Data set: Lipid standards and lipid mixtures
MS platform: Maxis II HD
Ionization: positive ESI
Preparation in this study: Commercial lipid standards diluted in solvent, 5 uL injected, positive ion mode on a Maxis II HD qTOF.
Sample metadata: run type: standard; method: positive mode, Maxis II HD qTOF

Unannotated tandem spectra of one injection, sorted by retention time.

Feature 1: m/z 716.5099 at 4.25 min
95.0846(3); 109.0992(3); 119.0849(7); 135.0787(3); 240.2679(4); 254.2856(12); 255.2840(2); 266.2824(8); 284.2943(60); 285.2988(12); 302.3063(100); 303.3086(13)

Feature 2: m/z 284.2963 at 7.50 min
84.0696(100); 84.0780(92); 266.2365(53)
